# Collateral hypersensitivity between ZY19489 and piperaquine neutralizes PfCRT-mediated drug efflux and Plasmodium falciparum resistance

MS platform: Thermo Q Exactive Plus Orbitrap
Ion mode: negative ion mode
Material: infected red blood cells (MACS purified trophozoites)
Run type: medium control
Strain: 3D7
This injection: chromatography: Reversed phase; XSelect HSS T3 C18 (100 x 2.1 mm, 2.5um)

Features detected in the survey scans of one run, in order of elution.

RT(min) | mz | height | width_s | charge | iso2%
17.66 | 457.402 | 9.1e4 | 13 | 1 | -
17.70 | 286.130 | 7.6e4 | 6 | - | -
17.71 | 266.213 | 1.0e5 | 7 | 1 | -
17.72 | 260.151 | 3.5e5 | 6 | 1 | -
17.72 | 366.233 | 1.4e5 | 7 | 1 | -
17.72 | 332.165 | 9.9e4 | 9 | - | -
17.72 | 276.161 | 7.8e4 | 7 | 1 | -
17.72 | 278.153 | 7.2e4 | 9 | - | -
17.73 | 332.262 | 3.6e5 | 7 | 1 | -
17.73 | 356.209 | 2.6e5 | 8 | 1 | -
17.73 | 302.198 | 2.6e5 | 8 | 1 | -
17.73 | 352.248 | 1.1e5 | 6 | 1 | -
17.73 | 328.250 | 9.5e4 | 8 | 1 | -
17.73 | 331.266 | 8.8e4 | 6 | - | -
17.73 | 281.224 | 7.6e4 | 8 | 1 | -
17.73 | 376.269 | 7.5e4 | 7 | - | -
17.74 | 261.135 | 3.1e5 | 6 | 1 | -
17.74 | 250.159 | 8.9e4 | 6 | 1 | 32
17.75 | 282.135 | 2.2e5 | 7 | 1 | -
17.75 | 289.214 | 1.0e5 | 8 | 1 | -
17.75 | 260.187 | 1.0e5 | 16 | 1 | -
17.75 | 481.293 | 1.0e5 | 6 | 1 | -
17.76 | 509.288 | 1.0e5 | 4 | 1 | -
17.76 | 368.151 | 9.7e4 | 6 | - | -
17.76 | 367.155 | 7.3e4 | 6 | - | -
17.77 | 370.076 | 6.3e4 | 6 | - | -
17.78 | 282.244 | 3.0e5 | 6 | 1 | -
17.78 | 270.135 | 2.9e5 | 7 | 1 | -
17.79 | 278.117 | 5.0e5 | 3 | - | -
17.79 | 338.271 | 3.0e5 | 6 | 1 | -
17.79 | 370.222 | 1.1e5 | 5 | - | -
17.79 | 326.215 | 9.8e4 | 4 | 1 | -
17.79 | 302.162 | 8.9e4 | 15 | - | -
17.79 | 300.146 | 6.9e4 | 40 | - | -
17.79 | 355.297 | 6.8e4 | 9 | - | -
17.80 | 256.119 | 2.1e5 | 6 | 1 | -
17.81 | 284.187 | 5.8e5 | 7 | 1 | -
17.81 | 307.240 | 6.4e4 | 7 | - | -
17.82 | 278.117 | 6.8e5 | 4 | 1 | 32
17.84 | 441.335 | 4.0e5 | 6 | 1 | -
